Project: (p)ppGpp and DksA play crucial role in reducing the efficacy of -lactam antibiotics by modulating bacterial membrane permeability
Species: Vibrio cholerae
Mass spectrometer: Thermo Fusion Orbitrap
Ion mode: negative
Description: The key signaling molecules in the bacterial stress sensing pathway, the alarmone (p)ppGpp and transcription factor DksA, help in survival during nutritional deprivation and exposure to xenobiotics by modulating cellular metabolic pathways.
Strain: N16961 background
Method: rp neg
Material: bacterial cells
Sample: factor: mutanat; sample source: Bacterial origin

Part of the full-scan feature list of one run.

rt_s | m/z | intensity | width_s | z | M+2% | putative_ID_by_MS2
471 | 244.9855 | 9.9e4 | 37 | 1 | - |
474 | 146.9658 | 1.5e6 | 332 | - | - |
474 | 180.9893 | 6.5e4 | 35 | - | - |
474 | 171.0662 | 5.8e4 | 9 | - | - | C8H11O4-
479 | 191.9462 | 5.8e4 | 188 | - | - |
487 | 276.9918 | 1.6e5 | 46 | - | - | C6H4F6NaO4-
487 | 291.0075 | 1.1e5 | 66 | - | - |
488 | 343.1400 | 9.9e4 | 9 | - | - |
488 | 261.1345 | 6.1e4 | 11 | - | - |
488 | 485.2044 | 3.8e4 | 9 | 1 | - |
490 | 137.0243 | 2.6e5 | 7 | - | - |
490 | 222.0021 | 8.7e4 | 7 | - | - |
492 | 212.9956 | 5.2e4 | 32 | - | - |
492 | 192.9894 | 4.1e4 | 67 | - | - |
494 | 231.0062 | 5.3e4 | 21 | - | - |
494 | 218.9862 | 4.5e4 | 18 | - | - |
501 | 262.9762 | 6.0e4 | 11 | - | - |
501 | 305.0231 | 3.6e4 | 78 | - | - |
502 | 187.0976 | 7.3e5 | 7 | 1 | - | Azelaic acid, C9H16O4 [M-H]-
502 | 247.0012 | 1.3e5 | 23 | 1 | 7 |
502 | 228.9906 | 9.5e4 | 21 | - | - |
502 | 209.0796 | 8.9e4 | 7 | - | - | C9H14NaO4-
502 | 241.0106 | 6.5e4 | 34 | - | - |
502 | 209.0043 | 4.2e4 | 36 | - | - |
504 | 245.0018 | 7.1e4 | 28 | - | - |
504 | 145.0869 | 5.1e4 | 7 | - | - |
504 | 206.9887 | 3.7e4 | 18 | - | - |
506 | 265.9508 | 5.1e4 | 195 | - | - |
508 | 337.0293 | 4.1e4 | 59 | - | - |
510 | 273.0169 | 4.5e4 | 87 | - | - |
510 | 259.9339 | 3.4e4 | 213 | - | - |
511 | 174.9560 | 3.2e5 | 339 | - | - |
511 | 336.9931 | 4.0e4 | 46 | - | - |
511 | 104.9537 | 3.7e4 | 272 | - | - |
513 | 323.0137 | 8.8e4 | 64 | 1 | - |
515 | 308.9980 | 2.1e5 | 34 | 1 | - | C7H5F7NaO4-
515 | 279.0074 | 7.4e4 | 20 | - | - |
515 | 224.9957 | 3.7e4 | 41 | - | - |
518 | 158.9784 | 9.7e4 | 284 | - | - |
518 | 230.9862 | 7.1e4 | 16 | - | - |
520 | 294.9824 | 2.1e5 | 11 | 1 | - |
520 | 119.9468 | 1.0e5 | 266 | - | - |
520 | 242.9437 | 1.0e5 | 231 | - | - |
520 | 223.0000 | 3.5e4 | 55 | - | - |
522 | 262.9923 | 1.0e5 | 20 | - | - |
522 | 355.0199 | 9.1e4 | 57 | 1 | - |
522 | 232.9855 | 3.9e4 | 12 | - | - |
524 | 264.9918 | 4.8e5 | 11 | 1 | 3 |
524 | 240.9906 | 4.3e4 | 48 | - | - |
524 | 351.0089 | 4.1e4 | 60 | - | - |
526 | 296.9979 | 1.8e5 | 9 | - | - |
526 | 341.0042 | 1.5e5 | 46 | - | - |
526 | 201.1132 | 1.3e5 | 7 | - | - |
526 | 309.1015 | 5.8e4 | 7 | - | - |
526 | 378.9186 | 5.5e4 | 147 | - | - |
526 | 238.9950 | 5.3e4 | 21 | - | - |
526 | 121.9439 | 3.4e4 | 252 | - | - |
527 | 129.9756 | 2.6e5 | 300 | - | - |
527 | 310.9975 | 6.3e4 | 14 | - | - |
527 | 310.9312 | 5.8e4 | 188 | - | - |
527 | 248.9967 | 5.7e4 | 14 | - | - |
529 | 373.0105 | 1.5e5 | 48 | 1 | - |
531 | 246.9812 | 1.3e5 | 12 | - | - |
531 | 368.9994 | 5.0e4 | 48 | - | - |
531 | 312.9730 | 4.0e4 | 9 | - | - |
533 | 387.0262 | 5.9e4 | 52 | - | - |
533 | 385.0105 | 4.2e4 | 59 | - | - |
533 | 401.0056 | 4.2e4 | 52 | - | - |
534 | 358.9949 | 1.6e5 | 36 | 1 | - |
534 | 326.9886 | 1.6e5 | 37 | - | - |
534 | 386.9899 | 4.2e4 | 50 | - | - |
534 | 268.9858 | 4.0e4 | 25 | - | - |
534 | 401.9257 | 3.9e4 | 146 | - | - |
536 | 748.1743 | 1.6e5 | 5 | 1 | - |
536 | 281.0028 | 4.4e4 | 16 | - | - |
538 | 391.0011 | 1.6e5 | 41 | 1 | - |
538 | 278.9873 | 4.6e4 | 21 | - | - |
540 | 102.9566 | 1.1e5 | 162 | - | - |
540 | 405.0167 | 9.8e4 | 46 | - | - |
540 | 253.1083 | 7.3e4 | 7 | - | - |
540 | 329.0038 | 4.2e4 | 37 | - | - |
540 | 197.9632 | 3.7e4 | 229 | - | - |
542 | 344.9792 | 8.3e4 | 14 | - | - |
542 | 437.0230 | 7.2e4 | 37 | - | - |
542 | 238.9318 | 6.0e4 | 115 | - | - |
542 | 361.0102 | 5.6e4 | 32 | - | - |
542 | 306.9984 | 5.6e4 | 37 | - | - |
542 | 284.9969 | 3.7e4 | 48 | - | - |
543 | 251.0926 | 2.0e5 | 7 | - | - | C13H15O5-
543 | 256.9856 | 1.5e5 | 9 | - | - |
543 | 316.9480 | 1.3e5 | 142 | - | - |
543 | 259.0012 | 1.0e5 | 11 | - | - |
543 | 384.9355 | 7.2e4 | 123 | - | - |
543 | 280.9828 | 6.3e4 | 12 | - | - |
543 | 320.9980 | 5.7e4 | 46 | - | - |
543 | 403.0011 | 5.0e4 | 53 | - | - |
543 | 418.9963 | 4.3e4 | 46 | - | - |
543 | 343.0040 | 4.2e4 | 11 | - | - |
543 | 300.9919 | 4.1e4 | 45 | - | - |
543 | 356.9994 | 4.1e4 | 39 | - | - |
543 | 419.0324 | 3.8e4 | 45 | - | - |
545 | 333.9383 | 6.3e4 | 153 | - | - |
545 | 305.0030 | 6.0e4 | 34 | - | - |
545 | 306.9193 | 5.2e4 | 107 | - | - |
545 | 452.9230 | 5.1e4 | 107 | - | - |
545 | 335.0136 | 3.6e4 | 64 | - | - |
547 | 376.9855 | 1.0e5 | 30 | - | - |
547 | 379.0007 | 6.0e4 | 34 | - | - |
547 | 332.9981 | 4.0e4 | 64 | - | - |
549 | 248.9606 | 2.0e5 | 158 | - | - |
549 | 282.9823 | 1.2e5 | 11 | - | - |
549 | 423.0074 | 1.2e5 | 39 | - | - |
549 | 180.9731 | 9.7e4 | 366 | - | - |
549 | 328.9880 | 5.9e4 | 11 | - | - |
549 | 226.9661 | 5.1e4 | 153 | - | - |
549 | 353.0043 | 4.9e4 | 57 | - | - |
549 | 374.9899 | 4.4e4 | 32 | - | - |
551 | 338.9886 | 5.9e4 | 36 | - | - |
551 | 346.9944 | 5.0e4 | 23 | - | - |
551 | 294.9823 | 4.1e4 | 11 | - | - |
552 | 314.9886 | 2.4e5 | 9 | - | - |
552 | 274.9762 | 1.3e5 | 9 | - | - |
552 | 440.9979 | 1.0e5 | 41 | - | - |
552 | 408.9917 | 9.8e4 | 41 | - | - |
552 | 455.0136 | 9.2e4 | 46 | - | - |
552 | 360.9943 | 5.4e4 | 9 | - | - |
552 | 350.9886 | 4.3e4 | 59 | - | - |
552 | 451.0386 | 4.0e4 | 37 | - | - |
552 | 451.0023 | 4.0e4 | 53 | - | - |
552 | 465.0179 | 3.7e4 | 53 | - | - |
554 | 193.0870 | 6.8e5 | 7 | - | - | C11H13O3-
554 | 426.9824 | 4.1e4 | 39 | - | - |
556 | 253.1446 | 4.8e5 | 7 | - | - | C14H21O4-
556 | 251.0926 | 2.2e5 | 7 | - | - |
556 | 207.1027 | 2.2e5 | 7 | - | - |
556 | 370.9949 | 5.6e4 | 55 | - | - |
556 | 318.9824 | 4.3e4 | 48 | - | - |
556 | 417.0168 | 4.1e4 | 50 | - | - |
558 | 473.0041 | 9.4e4 | 45 | - | - |
558 | 325.0091 | 4.8e4 | 27 | - | - |
558 | 467.0135 | 4.6e4 | 52 | - | - |
558 | 500.9991 | 4.5e4 | 53 | - | - |
558 | 302.9874 | 3.9e4 | 52 | - | - |
558 | 382.9948 | 3.8e4 | 57 | - | - |
559 | 487.0198 | 8.2e4 | 43 | - | - |
559 | 519.0260 | 6.4e4 | 46 | - | - |
559 | 458.9886 | 6.2e4 | 37 | - | - |
559 | 469.0292 | 6.0e4 | 48 | - | - |
559 | 324.9890 | 4.9e4 | 32 | - | - |
559 | 483.0085 | 4.6e4 | 52 | - | - |
559 | 501.0354 | 4.5e4 | 43 | - | - |
559 | 415.0010 | 4.2e4 | 50 | - | - |
559 | 449.0229 | 3.8e4 | 52 | - | - |
559 | 420.9918 | 3.6e4 | 57 | - | - |
561 | 505.0105 | 9.8e4 | 43 | 1 | - |
561 | 537.0167 | 7.6e4 | 39 | - | - |
561 | 322.9936 | 7.5e4 | 43 | - | - |
561 | 342.9996 | 6.7e4 | 29 | - | - |
561 | 490.9948 | 6.6e4 | 48 | - | - |
561 | 337.0092 | 5.0e4 | 32 | - | - |
561 | 435.0073 | 4.8e4 | 53 | - | - |
561 | 334.9935 | 4.7e4 | 43 | - | - |
561 | 551.0323 | 4.7e4 | 48 | - | - |
561 | 452.9980 | 4.7e4 | 50 | - | - |
561 | 298.9934 | 4.2e4 | 14 | - | - |
561 | 394.9761 | 4.0e4 | 12 | - | - |
561 | 533.0050 | 3.8e4 | 59 | - | - |
561 | 565.0115 | 3.7e4 | 52 | - | - |
561 | 468.9927 | 3.5e4 | 59 | - | - |
563 | 354.9998 | 6.8e4 | 34 | - | - |
563 | 396.9913 | 5.0e4 | 32 | - | - |
567 | 420.2506 | 1.4e7 | 7 | 1 | - | C22H34N3O5-
567 | 374.2451 | 2.4e6 | 7 | - | - | C21H32N3O3-
567 | 437.2406 | 5.8e5 | 9 | - | - |
567 | 412.2191 | 1.7e5 | 7 | - | - |
567 | 411.2253 | 1.2e5 | 7 | - | - |
568 | 506.1965 | 6.4e4 | 7 | - | - |
570 | 375.0059 | 3.7e4 | 34 | - | - |
572 | 293.1760 | 1.8e6 | 7 | 1 | - |
572 | 361.1634 | 1.8e5 | 5 | - | - |
572 | 432.9917 | 4.1e4 | 46 | - | - |
572 | 388.9856 | 3.8e4 | 52 | - | - |
574 | 146.9658 | 2.9e5 | 27 | - | - |
574 | 485.0042 | 4.9e4 | 48 | - | - |
574 | 392.9968 | 4.7e4 | 32 | - | - |
574 | 499.0198 | 3.8e4 | 52 | - | - |
575 | 447.1345 | 5.5e5 | 5 | - | - |
575 | 523.0011 | 7.6e4 | 46 | - | - |
575 | 555.0073 | 6.9e4 | 46 | - | - |
575 | 587.0136 | 6.4e4 | 41 | - | - |
575 | 360.9904 | 6.0e4 | 14 | - | - |
575 | 583.0386 | 4.9e4 | 43 | - | - |
575 | 581.0229 | 3.8e4 | 46 | - | - |
575 | 488.9984 | 3.6e4 | 48 | - | - |
575 | 419.0123 | 3.6e4 | 34 | - | - |
575 | 597.0178 | 3.6e4 | 50 | - | - |
575 | 497.0043 | 3.4e4 | 46 | - | - |
577 | 372.9904 | 6.8e4 | 25 | - | - |
577 | 569.0229 | 5.9e4 | 45 | - | - |
577 | 340.9841 | 5.8e4 | 36 | - | - |
